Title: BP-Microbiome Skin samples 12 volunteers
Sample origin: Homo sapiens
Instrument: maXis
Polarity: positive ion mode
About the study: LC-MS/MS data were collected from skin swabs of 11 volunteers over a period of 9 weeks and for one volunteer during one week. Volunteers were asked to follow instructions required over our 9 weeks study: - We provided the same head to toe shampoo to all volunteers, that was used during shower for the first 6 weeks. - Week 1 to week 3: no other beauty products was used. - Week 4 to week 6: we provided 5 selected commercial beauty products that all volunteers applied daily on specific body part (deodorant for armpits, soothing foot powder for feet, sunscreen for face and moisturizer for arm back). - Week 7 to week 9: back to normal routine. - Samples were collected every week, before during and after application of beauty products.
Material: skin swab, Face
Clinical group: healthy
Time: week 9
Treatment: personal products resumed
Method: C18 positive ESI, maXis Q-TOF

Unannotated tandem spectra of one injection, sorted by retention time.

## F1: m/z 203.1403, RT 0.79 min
strong (>30%): 132.1006 203.1411 167.0760 157.1311 96.9905 127.8825
medium (5-30%): 140.9819 185.1165 159.9688 156.0630 186.1159 161.9688
weak (<5%): 112.9786

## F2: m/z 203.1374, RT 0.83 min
strong (>30%): 132.1017 162.0092 201.1248 203.1409 185.1223 181.0201 160.9609 143.9955 157.1277

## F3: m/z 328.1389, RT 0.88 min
strong (>30%): 310.1251 208.1198 196.1100 170.1087 292.1345 240.0506 292.1107 265.1447 281.8801
medium (5-30%): 250.0675 234.1127 298.1279 311.1243 251.2382

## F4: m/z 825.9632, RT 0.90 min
strong (>30%): 825.9667 335.9164 729.3997 639.0438
medium (5-30%): 447.9133 706.7977 581.9648 642.8082 337.8987 454.1827 821.9850 489.8197 693.9292 211.1044 581.9265 719.7038 250.8949 350.9796

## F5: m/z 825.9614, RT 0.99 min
strong (>30%): 825.9664
medium (5-30%): 368.8504 695.9470 167.0733 266.8824 730.8712 299.9739 477.9822 508.9115 470.9027 147.0819 747.0338 337.8988 583.9277 696.4821 422.9194 449.9120 693.9363

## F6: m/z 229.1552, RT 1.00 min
strong (>30%): 229.1582 150.0647
medium (5-30%): 212.1628 181.9493 116.0699 167.0681 210.0918 135.0502 207.0515 211.2083 105.0347 149.0558 111.0764

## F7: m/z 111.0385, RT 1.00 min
strong (>30%): 99.0115 87.0028
medium (5-30%): 98.0230 98.8810 100.0309

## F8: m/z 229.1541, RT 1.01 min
strong (>30%): 229.1560 116.0738 181.9573 83.0201
medium (5-30%): 184.0791 183.1471 213.1106 184.1385 117.0718 131.9745 193.1231 135.0756 209.9390 193.1590 211.9294 154.0948 186.9573 195.9206

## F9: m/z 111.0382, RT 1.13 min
strong (>30%): 100.0323 87.0021 111.0387 97.0296
medium (5-30%): 108.0117 95.0386

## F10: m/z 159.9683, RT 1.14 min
strong (>30%): 113.9647 117.9628 148.9757 90.9517 142.9596 131.9791 97.9721 141.9559 125.9876 101.9005 143.9930 128.9502

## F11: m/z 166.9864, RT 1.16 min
strong (>30%): 84.9586 121.1024 130.9625 149.0922 102.9729 129.9589 149.0460 111.0450 124.0915 146.9662 151.0925 120.0829 131.0718 150.0671
medium (5-30%): 113.0017

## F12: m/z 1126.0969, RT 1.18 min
strong (>30%): 205.0975 188.0697 922.0092
medium (5-30%): 206.1026 189.0768 201.1219 205.1371 943.9771 203.1438 961.4807 405.1469 1016.6161 1007.5978 160.0717 1064.8650 225.0676 204.0645 923.0042

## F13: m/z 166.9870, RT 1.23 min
strong (>30%): 148.9733 120.0830 131.0718 166.9860 84.9623 150.0184 151.0917 162.0042 121.0850

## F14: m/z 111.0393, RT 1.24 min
strong (>30%): 99.0139 96.0129 108.0179 90.0044 91.0257 106.0313 88.0222 80.0193
medium (5-30%): 98.8850

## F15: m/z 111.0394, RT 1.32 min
strong (>30%): 79.0177 88.0182 87.0019 99.0115

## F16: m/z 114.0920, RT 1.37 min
strong (>30%): 114.0906 113.9674
medium (5-30%): 113.0609

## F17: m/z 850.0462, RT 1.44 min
strong (>30%): 807.9979
medium (5-30%): 809.0001 850.0382 798.2441 744.7861 764.6370 238.9461 670.7087 541.0507 575.8615 645.1285 373.1503 716.5764 340.9189 235.9717 543.9631 460.9778 515.9765

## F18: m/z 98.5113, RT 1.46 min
strong (>30%): 87.0028 77.9978 79.0176

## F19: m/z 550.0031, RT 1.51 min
strong (>30%): 205.1010 321.9999 249.0657 232.9249 115.9582 526.9833 538.4969 527.0125 539.0045 360.9370 188.0681 199.0159 300.0325 320.0587 133.9666 314.7464 241.1391 518.1284

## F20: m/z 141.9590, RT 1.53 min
strong (>30%): 111.0387 82.0269 125.0967 84.0394 83.0184 95.0832 103.0758
medium (5-30%): 77.8890 80.8948

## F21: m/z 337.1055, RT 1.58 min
strong (>30%): 337.1006 321.2797 319.2823 319.2093 279.0702 110.0689 133.1006 303.0807 205.8119 244.9199
medium (5-30%): 271.8777 219.2103 316.8801 232.8127

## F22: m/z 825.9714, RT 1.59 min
strong (>30%): 825.9650 469.9328 264.8017 695.9545 822.0135 247.8968 504.8925 580.9725 467.9053
medium (5-30%): 691.1518 749.4539 238.9523 582.9118 693.9481 288.0040 431.9529 329.0908 478.9607

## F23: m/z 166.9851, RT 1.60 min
strong (>30%): 148.0986 166.9860 88.9551 131.0684 151.1014 116.9667 120.0808 131.9974 148.9757 130.9626 162.0067 84.9568 144.9799 124.0848 102.9649 142.9691 149.0752
medium (5-30%): 104.0246

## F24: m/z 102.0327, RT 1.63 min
strong (>30%): 88.0238 97.0289

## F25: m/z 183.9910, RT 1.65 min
strong (>30%): 159.9710 97.9665
medium (5-30%): 93.0683 123.0859 143.9573 141.9598 179.9785 107.9518 143.9907 161.9687 114.9628 115.9754 139.0342 118.9399 149.1335 177.9757 143.9382 148.9753

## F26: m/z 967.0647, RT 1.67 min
strong (>30%): 922.0079 283.1329 621.4621 695.0243 248.9181
medium (5-30%): 462.9859 323.0172 668.9389 923.0239 678.9764 864.5316 808.7814 607.9578 927.4233 454.9327 689.9971 288.9290 844.9923

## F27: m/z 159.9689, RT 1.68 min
strong (>30%): 113.9628 159.9675 131.9691 97.9679 113.9865 112.9616 113.0630 141.0951 90.9385 150.9573 143.9954
weak (<5%): 130.8647

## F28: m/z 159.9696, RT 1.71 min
strong (>30%): 142.9786 159.9680 141.9583 113.9653 82.9821 97.9659 124.9055
medium (5-30%): 144.0837 149.9843 148.9781 115.9774

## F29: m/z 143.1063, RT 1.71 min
strong (>30%): 143.1086 100.0328 125.0936

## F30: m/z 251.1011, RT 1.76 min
strong (>30%): 215.0712 224.9305 95.0852 108.9995 226.9655 175.0969 195.9486 222.9463 229.1118 186.9249 115.9625 235.9534 184.1035
medium (5-30%): 118.9377 160.1397

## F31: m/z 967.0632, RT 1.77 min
strong (>30%): 922.0061 677.9977 543.9445 703.1817 871.5950 931.9085 246.9274 319.9448 431.9486 705.4555 273.9564 898.9318 843.9466 958.0996 703.2555 247.9340 463.1484 886.9089

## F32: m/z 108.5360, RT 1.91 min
strong (>30%): 98.0120 90.9480
medium (5-30%): 87.0047 106.0498

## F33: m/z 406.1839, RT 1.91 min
strong (>30%): 303.0980 301.1271 183.1338 308.1371 203.0946 267.0937 225.0946 397.1761 195.1286 294.9273 398.6631 278.8378 238.1173 293.0969 350.6780 175.0365 183.1123 253.1830

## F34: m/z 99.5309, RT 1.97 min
strong (>30%): 99.5320 97.0238

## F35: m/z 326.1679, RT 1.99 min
strong (>30%): 326.1700 152.0953 189.0509 310.1435 249.1945 114.0928 286.9088 152.9865 201.1362 264.1631 191.1477 213.1254 267.2335 265.1740 309.2059
medium (5-30%): 149.1263 156.1028 224.9635

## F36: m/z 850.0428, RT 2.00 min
strong (>30%): 807.9927 695.0247 453.9202 847.5778 337.9562 695.9736 850.0358 228.9103 429.9556 525.9542 382.0698 604.0725 511.9388 227.9249 659.2112 809.0233 808.9907
medium (5-30%): 434.1538

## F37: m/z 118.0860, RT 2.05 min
strong (>30%): 118.0877
medium (5-30%): 110.0063

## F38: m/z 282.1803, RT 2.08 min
strong (>30%): 282.1845 253.1538 139.0671 266.1590 118.1218 203.1542 95.0581 110.0710 112.0887 265.1611 158.1261 229.1270 157.0032 202.1043 247.2401 254.1646
medium (5-30%): 111.0807 248.1474

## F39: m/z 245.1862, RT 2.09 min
strong (>30%): 86.0944 103.0941 87.0956 129.1038 216.0666
medium (5-30%): 148.0794 202.9417 229.2173 209.1594 211.0958 199.1731
weak (<5%): 167.9559

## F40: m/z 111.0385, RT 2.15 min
strong (>30%): 99.0121 96.0091 98.0269 105.0123 88.0238
medium (5-30%): 87.0029

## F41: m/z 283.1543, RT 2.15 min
strong (>30%): 227.7388 283.1537 267.2139 281.1197 265.0217 211.1131 219.2132 182.0811 237.2193 264.0743 125.0900 165.0470 102.0531 191.0871 267.1522 265.2515 265.1350 241.0033

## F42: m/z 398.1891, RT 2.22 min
strong (>30%): 398.1930
medium (5-30%): 167.0707 181.1057 209.0932 354.2009 139.0788 290.1942 301.1802 306.1895 244.0713 251.1217 309.1883 396.2199 114.9884 132.1071 233.1130 171.1474 225.0766

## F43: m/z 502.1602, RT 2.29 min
strong (>30%): 502.1647 137.0600 299.0691 249.0876 486.1309 199.1449 279.0768 340.0203 182.0727 110.0668 337.1087 262.0623 416.2050 324.1652 117.0956 183.0262 406.2280 245.1844

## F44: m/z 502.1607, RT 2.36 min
strong (>30%): 502.1587
medium (5-30%): 239.1090 157.0479 282.0836 191.0183 219.7904 128.0758 275.0993 191.0403 347.1761 432.9697 369.1058 245.1625 340.6584 301.1249 381.1803 348.0805 482.8710

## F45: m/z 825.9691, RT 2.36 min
strong (>30%): 825.9761 561.1918 451.8977 345.2158 403.0729 388.9390
medium (5-30%): 262.8900 380.6721 413.9409 340.0899 339.8846 469.9223 561.9313 715.0766 360.8878 469.2132 546.2791 227.9277

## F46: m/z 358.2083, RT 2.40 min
strong (>30%): 163.0728 341.1846 185.1657 217.1343 242.1558 136.0756 145.0997 181.0522 86.0968 214.1713 323.1460 121.0434 323.2067 119.0852 323.1817 183.1042 130.0882 283.1732

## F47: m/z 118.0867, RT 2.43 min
strong (>30%): 118.0856
medium (5-30%): 91.0523

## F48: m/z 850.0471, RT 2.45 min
strong (>30%): 808.0022 850.0447 442.0008 287.9703
medium (5-30%): 156.0754 440.9733 348.9713 610.2393 359.0624 388.0458 583.5772 359.9369 481.9499 175.9845 339.0387 451.1375 477.1613 368.1789

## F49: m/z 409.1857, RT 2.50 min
strong (>30%): 409.1823 143.1214 295.1049 209.0846 324.1653
medium (5-30%): 171.1188 182.0754 279.1101 136.0779 331.2220 183.0720 112.0838 117.0741 345.7037 208.0711 284.1643 407.1741 323.1968

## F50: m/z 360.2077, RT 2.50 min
strong (>30%): 105.0331 155.0811 353.6774 219.0985 341.2643 242.1479 164.0831 212.0500 99.0452 300.2013 223.1245 243.1622 134.0817 179.1102 326.1691 181.0897 148.1132 159.0899

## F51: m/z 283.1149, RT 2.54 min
strong (>30%): 283.1149
medium (5-30%): 265.1447 252.7245 268.0859 259.0781 277.0283 172.0614 135.0433 167.1118 251.0901 132.0797 141.0598 276.1588 179.0995 237.9884 140.0510 86.0671 202.1240

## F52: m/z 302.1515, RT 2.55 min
strong (>30%): 159.0936 125.1278 116.0738 137.0722 98.0584 130.0678 284.1441 267.1553 160.0768 189.1246 170.0594 131.9792 132.1025 207.1001 257.1618 114.0542 286.1548 186.1592

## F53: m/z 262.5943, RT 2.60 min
strong (>30%): 251.0870 171.1226 177.0092 221.2074 245.0755 208.0682 116.0739 217.1460 163.1143 244.1536 185.0840 227.1277 245.9227 109.1033 199.1393 199.1141 260.1223 245.1439

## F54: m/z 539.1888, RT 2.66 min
strong (>30%): 175.0378 292.1584 237.0792 402.1836 390.1595 337.1129 274.9412 176.1085 351.1398 310.1783 328.0819 406.2002 500.9873 505.0981 309.1499 333.6867 267.1573 323.1425

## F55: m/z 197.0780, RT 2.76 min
strong (>30%): 96.0940 158.0287 81.0361 97.9936 181.0790 154.1222 178.0927 133.1053

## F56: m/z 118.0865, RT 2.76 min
strong (>30%): 118.0868
medium (5-30%): 91.0523

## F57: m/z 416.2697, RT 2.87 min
strong (>30%): 185.1631 409.7213 249.1786 186.1782 301.1284 124.1203 379.1378 416.2679 343.2338 124.0893 214.1684 350.7002 86.0964 194.0415 243.0599 229.1539 99.0828 243.1095

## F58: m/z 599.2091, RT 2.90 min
strong (>30%): 599.2096 205.0449 233.0812 415.1474 249.1141 263.0997 568.8423 397.1128 182.9859 285.1202 129.0970 365.1263 221.0833 416.2296 417.1548 267.1227 191.1092 317.1103

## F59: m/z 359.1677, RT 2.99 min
strong (>30%): 359.1697 163.0737 199.1824
medium (5-30%): 324.8711 293.1721 256.2194 131.0515 343.1778 200.1817 181.0528 279.0440 227.1738 273.9864 113.0611 342.1649 343.0986 109.0245 229.0459

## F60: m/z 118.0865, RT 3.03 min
strong (>30%): 118.0878 110.9341 98.9542
weak (<5%): 84.1106

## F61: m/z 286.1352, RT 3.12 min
strong (>30%): 286.1338 169.0371 269.1269 125.0634 226.2144 183.0989 110.0710 263.2578 133.1075 163.1042 197.1163 284.1543 252.1403 284.2079 157.1053 231.1354 131.0241 221.0597

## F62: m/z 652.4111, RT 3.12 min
strong (>30%): 652.4196 401.1837 301.1734 285.1396 369.2249 209.1536 428.2345 327.1716 539.7110 618.8734 440.7397 112.0844 394.1512 133.0874 489.1030 349.1609 637.3867 343.8250

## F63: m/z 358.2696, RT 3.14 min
strong (>30%): 133.0842 177.1105 163.0735 284.1743 199.1244 247.1681 316.1764 124.0782 348.0881 199.1800 243.1512 296.6812 340.7101 264.0808 340.2095 125.0633 162.0092 219.0838

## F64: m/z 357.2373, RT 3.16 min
strong (>30%): 340.2088 227.1722 199.1815 177.1098 323.1854 133.0846 340.7100 146.0904 229.1300 163.0760 103.0355 243.1530 311.1244 263.2029 161.0643 334.8607 225.1513 252.1435

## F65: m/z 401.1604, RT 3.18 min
strong (>30%): 211.0947 212.0970 330.1180 383.1541 259.1487 231.0962 203.1344 272.1500 351.1288 165.0752 193.1096
medium (5-30%): 272.2156 217.0876 281.1198 148.1084 236.0818 307.0669 207.0803

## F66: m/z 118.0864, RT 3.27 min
strong (>30%): 118.0866
medium (5-30%): 107.5227

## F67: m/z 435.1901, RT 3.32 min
strong (>30%): 435.1917 139.0504
medium (5-30%): 107.0484 133.0637 237.1491 181.0457 139.0858 121.0652 391.2123 256.1363 311.2154 433.2014 219.1014 131.0695 125.8538 281.0196 165.0955 197.0241

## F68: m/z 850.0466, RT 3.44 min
strong (>30%): 807.9990 850.0374 809.0023 207.0730 585.2017 233.0039 161.0997 272.1794 224.1264 808.0724 393.1100 793.4666
medium (5-30%): 267.1263 746.8497 751.7634 792.9011 397.1326 200.1168

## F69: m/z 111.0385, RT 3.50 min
strong (>30%): 109.0410 88.0220 99.0159 100.0289 76.9986 96.0063 87.0010
medium (5-30%): 97.0238

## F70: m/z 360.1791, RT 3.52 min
strong (>30%): 163.0757 264.9732 105.0348 270.1727 163.0382 164.0856 227.1602 151.0722 233.0710 221.0212 323.2140 125.0634 189.1602 308.2243 140.0676 141.0858 325.2035 326.2409

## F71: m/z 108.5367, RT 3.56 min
strong (>30%): 98.5121
medium (5-30%): 89.5053 99.9335 106.5191 99.2412
weak (<5%): 85.5957

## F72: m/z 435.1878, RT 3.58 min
strong (>30%): 435.1885
medium (5-30%): 417.1812 121.0411 418.1997 197.1135 367.2527 342.2234 293.2093 291.1908 386.1295 197.1387 213.1253 236.0972 331.0737 209.0904 249.1159 103.0416 307.0877

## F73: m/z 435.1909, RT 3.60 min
strong (>30%): 435.1920
medium (5-30%): 417.1835 418.1826 121.0407 107.0487 418.2087 433.2263 228.2340 139.0600 375.8895 167.0759 233.0857 109.0971 419.3662 253.1387 400.2921 397.2156 148.1204

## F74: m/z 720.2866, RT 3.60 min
strong (>30%): 181.0516 182.0540 540.5100
medium (5-30%): 220.1148 636.0221 295.1082 325.1682 219.1455 225.0975 352.1275 137.0629 143.1499 151.0770 155.1009 550.1938 706.2744 717.4603 325.0821
